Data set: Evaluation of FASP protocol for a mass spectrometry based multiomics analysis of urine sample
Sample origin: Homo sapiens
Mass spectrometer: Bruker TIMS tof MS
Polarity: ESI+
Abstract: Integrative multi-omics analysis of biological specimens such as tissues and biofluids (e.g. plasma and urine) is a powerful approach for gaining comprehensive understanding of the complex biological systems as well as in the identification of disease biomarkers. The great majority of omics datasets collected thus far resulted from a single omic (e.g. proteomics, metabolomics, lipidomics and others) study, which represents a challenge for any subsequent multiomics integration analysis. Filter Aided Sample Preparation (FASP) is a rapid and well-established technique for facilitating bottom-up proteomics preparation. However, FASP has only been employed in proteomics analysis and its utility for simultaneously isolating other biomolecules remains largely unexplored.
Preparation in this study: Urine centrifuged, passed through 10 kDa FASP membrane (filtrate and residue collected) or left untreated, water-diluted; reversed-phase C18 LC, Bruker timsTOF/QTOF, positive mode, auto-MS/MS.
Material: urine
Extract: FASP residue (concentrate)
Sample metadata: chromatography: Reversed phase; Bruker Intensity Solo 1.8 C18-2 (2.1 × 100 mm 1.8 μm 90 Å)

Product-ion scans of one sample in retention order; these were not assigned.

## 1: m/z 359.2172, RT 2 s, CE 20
57.0699 83
74.0733 17
83.0206 79
149.8932 17
178.8873 100
203.9355 63
217.8957 83
218.0561 54
248.0452 17
347.3562 17

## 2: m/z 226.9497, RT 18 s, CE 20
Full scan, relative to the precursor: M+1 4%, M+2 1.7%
45.0333 92
46.9872 45
53.0382 70
90.9758 100

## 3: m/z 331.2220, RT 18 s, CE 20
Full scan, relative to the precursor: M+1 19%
55.9341 24
68.0152 13
90.9447 46
170.9741 56
196.9598 31
203.9354 69
214.9163 48
287.8973 13
315.7024 13
331.2227 100

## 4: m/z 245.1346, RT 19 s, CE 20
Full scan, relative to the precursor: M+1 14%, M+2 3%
55.0540 100
77.6376 24
85.7117 24
124.9320 24
245.1351 100

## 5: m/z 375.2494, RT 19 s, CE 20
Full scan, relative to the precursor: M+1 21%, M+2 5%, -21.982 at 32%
43.0539 30
170.1142 4
199.9420 4
258.8947 10
325.1328 4
362.8334 4
375.2486 100

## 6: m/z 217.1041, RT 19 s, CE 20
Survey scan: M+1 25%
42.0042 19
61.9442 19
87.9879 19
126.0659 19
159.0405 100
217.1057 98

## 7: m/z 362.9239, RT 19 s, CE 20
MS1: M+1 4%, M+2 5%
84.4851 14
114.7770 14
126.5570 14
203.3142 14
226.9500 100
229.8130 14

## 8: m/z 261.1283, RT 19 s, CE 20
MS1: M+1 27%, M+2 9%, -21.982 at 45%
138.9677 62
165.8568 17
220.0633 81
261.1303 100

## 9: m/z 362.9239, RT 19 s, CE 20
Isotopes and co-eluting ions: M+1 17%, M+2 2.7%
98.9949 13
128.0929 13
158.9623 40
166.0953 100
205.8500 13
226.9506 63

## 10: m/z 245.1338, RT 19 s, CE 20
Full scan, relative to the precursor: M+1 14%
43.0542 9
140.9629 24
163.8589 6
245.1337 100

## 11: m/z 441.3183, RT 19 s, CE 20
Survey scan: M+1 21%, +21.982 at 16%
45.0339 100
132.0883 30
165.0903 23
166.0938 23
167.1060 26
236.9002 35
242.1448 8
344.2931 8

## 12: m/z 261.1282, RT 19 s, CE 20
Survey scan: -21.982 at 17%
74.4905 8
82.3920 8
82.9278 8
84.4938 8
148.2965 8
261.1299 100

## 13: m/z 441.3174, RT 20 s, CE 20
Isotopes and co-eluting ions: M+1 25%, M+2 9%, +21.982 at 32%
44.0576 60
45.0328 100
57.0819 60
166.0932 37
175.0304 34
270.9688 8
295.9156 8
336.2542 36
339.3647 8
341.8709 8

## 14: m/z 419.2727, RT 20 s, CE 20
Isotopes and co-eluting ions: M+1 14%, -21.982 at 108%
78.9323 10
148.1013 10
265.0508 10
311.2278 10
340.9643 38
384.3025 10
419.2746 100

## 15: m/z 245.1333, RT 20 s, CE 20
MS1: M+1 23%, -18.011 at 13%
43.0535 100
124.0797 16
130.8497 39

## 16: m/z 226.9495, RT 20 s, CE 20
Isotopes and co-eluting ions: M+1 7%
44.3462 53
51.0224 100
64.1317 53
104.5150 53
151.7346 53
191.2184 53
191.2663 53
194.4223 53

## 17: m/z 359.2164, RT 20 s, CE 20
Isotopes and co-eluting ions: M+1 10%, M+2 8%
62.0445 16
71.0836 100
220.1432 16
301.0691 39
318.9506 52
331.3518 16

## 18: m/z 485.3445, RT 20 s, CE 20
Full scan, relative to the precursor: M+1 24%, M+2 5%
45.0332 43
85.1016 48
86.0380 9
117.0530 9
131.0840 39
177.1105 100
247.2064 26
359.2077 42
369.0397 30
371.9008 30

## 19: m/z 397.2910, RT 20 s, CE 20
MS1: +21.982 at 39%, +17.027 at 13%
41.0392 50
45.0337 100
46.0636 33
57.0688 35
122.0642 19
133.0822 8
165.0922 30
193.9336 40
272.1552 30
302.9573 32

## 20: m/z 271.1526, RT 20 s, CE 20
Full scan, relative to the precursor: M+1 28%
43.0188 80
53.0370 100
110.9848 18
150.9356 50
158.1790 18
158.8558 18
178.7994 18
225.2230 100

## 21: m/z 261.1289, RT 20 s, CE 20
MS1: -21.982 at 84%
51.9539 12
171.9735 36
235.9482 49
261.1290 100

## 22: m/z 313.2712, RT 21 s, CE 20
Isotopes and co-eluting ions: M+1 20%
46.6691 17
59.0350 100
63.9280 17
91.6038 17
208.4832 17
292.9839 17

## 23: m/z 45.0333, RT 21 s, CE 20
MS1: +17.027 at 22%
41.2214 100

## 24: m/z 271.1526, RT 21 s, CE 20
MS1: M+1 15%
57.0690 100
58.0059 20
83.9731 23
254.2496 86

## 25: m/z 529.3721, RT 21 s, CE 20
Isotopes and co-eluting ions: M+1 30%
45.0325 100
57.9186 21
136.0651 21
291.2319 88
336.9247 52
459.3517 21
460.3831 21
466.6839 21
468.1885 60
485.7211 69

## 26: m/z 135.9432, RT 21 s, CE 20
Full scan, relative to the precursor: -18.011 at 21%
42.5283 100
52.6381 100
66.7354 100
109.6773 100

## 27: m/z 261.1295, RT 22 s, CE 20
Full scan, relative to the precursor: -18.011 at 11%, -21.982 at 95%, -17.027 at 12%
56.9653 86
127.1022 18
140.9499 100
190.9596 82
204.8545 18

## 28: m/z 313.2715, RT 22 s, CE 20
75.0235 100
89.0569 96
128.9628 58
133.9015 56
197.8031 16
218.0726 16
279.0459 16

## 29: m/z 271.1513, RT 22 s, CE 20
45.0338 25
53.0400 60
59.0491 29
148.9879 65
183.9151 100

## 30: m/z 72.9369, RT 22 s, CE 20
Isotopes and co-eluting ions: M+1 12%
47.8055 21
55.9337 100

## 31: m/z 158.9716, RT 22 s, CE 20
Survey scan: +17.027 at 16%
68.3370 100
89.0970 100
132.7995 100
155.2200 100

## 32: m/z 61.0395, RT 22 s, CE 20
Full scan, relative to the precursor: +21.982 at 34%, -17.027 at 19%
54.1241 100

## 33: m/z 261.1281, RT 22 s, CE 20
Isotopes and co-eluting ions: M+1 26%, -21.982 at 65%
55.9349 78
73.0283 84
130.9762 100
200.1979 84
234.7378 18

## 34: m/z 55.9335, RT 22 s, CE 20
41.4609 23
55.9337 100

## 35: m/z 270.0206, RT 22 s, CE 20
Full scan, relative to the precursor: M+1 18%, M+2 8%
51.0245 69
55.0542 73
57.0703 100
59.0498 96
69.0701 88
77.0392 69
183.9110 71
189.1895 18
195.9417 98
228.9793 78

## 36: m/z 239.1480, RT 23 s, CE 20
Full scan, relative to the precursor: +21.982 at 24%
45.0329 100
56.0568 39
59.0470 66
89.0405 25
164.9851 40
204.8361 21

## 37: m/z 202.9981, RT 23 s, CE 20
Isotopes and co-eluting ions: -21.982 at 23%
70.9579 100
71.9501 96

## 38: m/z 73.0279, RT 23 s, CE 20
55.9350 100

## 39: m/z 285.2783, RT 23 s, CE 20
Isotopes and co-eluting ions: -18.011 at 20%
55.0551 72
59.0493 100
70.0719 40
71.0864 80
164.9852 43
166.0692 58
208.9528 98
210.1489 30
227.8844 52
228.9566 67

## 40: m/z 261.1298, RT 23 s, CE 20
84.9595 100
95.9503 45
131.9794 22
158.0252 66
177.9545 26
194.9920 98

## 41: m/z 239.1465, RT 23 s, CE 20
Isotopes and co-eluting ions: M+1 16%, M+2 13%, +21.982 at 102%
45.0333 100
89.9386 17
129.9710 29
142.1750 5

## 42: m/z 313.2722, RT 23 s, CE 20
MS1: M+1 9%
130.9241 76
131.8737 20
168.8839 100
176.1361 20
230.0608 20
234.8607 20
257.9476 47
266.8553 64

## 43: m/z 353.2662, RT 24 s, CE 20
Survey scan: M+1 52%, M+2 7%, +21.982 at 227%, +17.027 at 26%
41.0388 100
45.0386 77
57.0683 35
73.0285 97
130.8937 22
294.1884 58
317.1955 22

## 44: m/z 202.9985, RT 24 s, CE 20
56.9406 100
96.7342 18
98.5825 18
148.3424 18
154.1448 18
154.9440 18

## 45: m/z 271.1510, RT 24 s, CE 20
56.9419 100
80.9234 27
106.2673 27
142.5951 27
145.5531 27
157.8747 27
158.3214 27
186.9267 52

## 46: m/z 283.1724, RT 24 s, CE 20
41.0378 69
45.0340 100
46.0366 56
55.0531 35
57.0691 77
71.0850 38
79.9491 35
134.9948 36
147.0948 59
181.0086 57

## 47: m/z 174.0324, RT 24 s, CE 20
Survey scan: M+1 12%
70.9573 100

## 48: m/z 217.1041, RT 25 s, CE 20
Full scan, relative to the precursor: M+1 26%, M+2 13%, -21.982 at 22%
43.0166 99
56.9416 100
56.9510 65
72.9357 48
85.9651 11
144.9546 18
158.9765 76
208.9277 57

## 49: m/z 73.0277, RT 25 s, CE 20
68.7143 100
70.7274 100

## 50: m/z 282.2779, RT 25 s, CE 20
43.0617 100
43.0691 48
45.0049 15
45.0331 72
56.9653 88
82.0271 15
136.9461 80
148.9791 72
168.1519 15
224.1773 73

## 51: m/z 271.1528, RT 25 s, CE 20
53.0380 24
55.9346 68
71.9484 100
152.9817 100
254.2466 97

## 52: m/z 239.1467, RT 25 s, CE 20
43.0198 100
45.0340 75
95.8673 14
179.0604 75

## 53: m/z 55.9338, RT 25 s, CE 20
48.9621 100

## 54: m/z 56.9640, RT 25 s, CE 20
42.0337 71
56.9646 100

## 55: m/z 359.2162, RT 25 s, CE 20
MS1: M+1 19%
129.8457 18
132.9042 100
295.0294 18
299.2883 76
349.0455 18
350.7684 18

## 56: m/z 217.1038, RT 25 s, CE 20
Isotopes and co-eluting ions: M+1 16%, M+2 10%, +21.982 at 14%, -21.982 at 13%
41.0391 95
55.9334 32
70.9576 100
70.9670 57
74.0949 16
114.9839 38
198.7813 16
203.1419 62

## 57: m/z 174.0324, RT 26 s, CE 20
125.4385 100

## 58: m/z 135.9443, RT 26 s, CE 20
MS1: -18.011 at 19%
55.9346 100
117.5977 23

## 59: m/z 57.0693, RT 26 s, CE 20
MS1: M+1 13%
43.7714 100

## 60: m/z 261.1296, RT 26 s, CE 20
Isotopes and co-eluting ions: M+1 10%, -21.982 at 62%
122.9487 48
154.0740 76
200.1957 67
218.1324 100
261.1303 62
